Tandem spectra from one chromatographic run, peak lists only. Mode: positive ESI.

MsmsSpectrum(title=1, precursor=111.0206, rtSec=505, Mz=np.array([96.0088]), relInt=np.array([1.000]))

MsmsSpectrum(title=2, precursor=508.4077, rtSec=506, Mz=np.array([492.4159,491.2168,464.9908,448.2797,426.7997,412.1347,354.8093,342.7696,336.7857,306.8134,271.1638,268.8152,264.1971,229.1413,199.1186,177.1084,88.0506,87.0499]), relInt=np.array([0.732,0.704,0.718,0.746,0.746,0.746,1.000,0.775,0.676,0.859,0.718,0.648,0.901,0.732,0.718,0.817,0.888,0.888]))

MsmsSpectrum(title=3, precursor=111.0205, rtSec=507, Mz=np.array([111.0184,108.9689,100.0108,97.0067,88.0057]), relInt=np.array([0.821,0.284,0.910,0.895,1.000]))

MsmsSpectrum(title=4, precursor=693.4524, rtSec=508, Mz=np.array([693.4549,691.4966,691.4540,690.1970,505.3527,449.3620,425.7243,377.3195,329.2365,303.2199,297.1786,284.1579,241.2220,231.0954,225.1445,184.0996,149.0931,117.0918]), relInt=np.array([1.000,0.077,0.114,0.057,0.086,0.057,0.065,0.057,0.095,0.069,0.063,0.060,0.063,0.059,0.056,0.060,0.060,0.065]))

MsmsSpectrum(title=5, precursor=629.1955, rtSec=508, Mz=np.array([610.4597,469.3477,446.1104,445.1293,437.2118,377.7444,375.2102,372.0887,371.0984,356.0701,355.0727,310.2843,285.0085,254.1452,225.0437,136.0995,129.0525,118.0252]), relInt=np.array([0.512,0.636,0.686,0.611,0.463,0.488,0.512,0.488,0.678,0.496,1.000,0.463,0.834,0.562,0.934,0.645,0.496,0.537]))

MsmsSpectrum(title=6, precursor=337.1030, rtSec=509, Mz=np.array([337.1060,321.7802,314.0533,309.9099,303.2997,293.2100,271.2457,265.8380,242.8521,236.8700,230.8720,223.1209,109.0998,80.9187]), relInt=np.array([1.000,0.255,0.298,0.397,0.397,0.440,0.043,0.128,0.447,0.376,0.468,0.213,0.298,0.298]))

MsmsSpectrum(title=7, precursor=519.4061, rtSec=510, Mz=np.array([510.8970,301.2149,299.2421,289.2405,269.7157,249.2039,243.1709,240.7470,232.1950,231.1967,214.1575,191.1648,175.1304,174.1573,173.1536,117.0914,115.1121,101.0976]), relInt=np.array([0.181,0.161,0.110,0.171,0.149,0.123,0.135,0.102,0.216,0.174,0.221,0.125,0.173,0.154,1.000,0.436,0.970,0.119]))

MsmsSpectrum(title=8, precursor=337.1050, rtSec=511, Mz=np.array([337.1077,335.3319,335.1754,321.3240,314.8430,312.8637,298.3040,271.0167,260.1385,231.9183,221.0708,220.2086,200.8618,190.9020,184.9396,139.1102]), relInt=np.array([1.000,0.266,0.403,0.324,0.252,0.173,0.237,0.324,0.417,0.245,0.043,0.345,0.540,0.166,0.273,0.079]))

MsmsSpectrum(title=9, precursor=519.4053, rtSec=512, Mz=np.array([405.3245,387.2817,330.7462,307.2527,301.2129,289.2354,272.1942,243.1736,233.1769,231.1935,214.1550,185.1347,175.1320,173.1536,117.0918,116.1143,115.1125,81.0318]), relInt=np.array([0.129,0.163,0.133,0.165,0.190,0.126,0.177,0.147,0.154,0.150,0.291,0.219,0.185,1.000,0.629,0.171,0.957,0.125]))

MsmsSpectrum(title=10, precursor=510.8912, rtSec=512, Mz=np.array([495.3894,381.7968,347.2789,328.2707,299.1972,239.1426,233.1728,231.1932,200.2114,175.1304,173.9192,173.1534,157.1238,145.1245,134.1216,117.0913,116.1186,115.1123]), relInt=np.array([0.203,0.271,0.278,0.207,0.200,0.217,0.247,0.342,0.210,0.597,0.227,0.498,0.210,0.217,0.210,0.597,0.264,1.000]))

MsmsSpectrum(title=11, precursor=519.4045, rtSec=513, Mz=np.array([511.3966,447.2934,365.2919,301.2203,291.2136,289.2383,273.1644,243.1748,233.1740,231.1948,214.1543,185.1304,175.1331,173.1538,117.0918,115.1124,115.0807,101.0979]), relInt=np.array([0.182,0.144,0.155,0.141,0.137,0.188,0.153,0.383,0.283,0.262,0.267,0.226,0.173,1.000,0.327,0.464,0.139,0.209]))

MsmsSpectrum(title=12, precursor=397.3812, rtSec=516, Mz=np.array([351.9582,278.0079,275.2697,237.9916,219.2126,185.0964,177.0107,176.9751,176.1495,175.1450,164.1556,161.1303,149.1296,136.0022,109.0998,107.9670,95.0900,94.0728]), relInt=np.array([0.464,0.608,0.505,0.639,0.629,0.680,0.577,1.000,0.577,0.547,0.721,0.464,0.557,0.454,0.464,0.474,0.670,0.526]))

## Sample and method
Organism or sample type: Homo sapiens
Mass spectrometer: maXis
Study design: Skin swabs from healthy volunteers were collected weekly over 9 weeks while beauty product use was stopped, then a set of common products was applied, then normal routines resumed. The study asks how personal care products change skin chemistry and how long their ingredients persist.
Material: skin swab, Arm
Treatment: common beauty products applied
Method: C18 positive ESI, maXis Q-TOF
Clinical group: healthy
Time: week 6.5
Dataset: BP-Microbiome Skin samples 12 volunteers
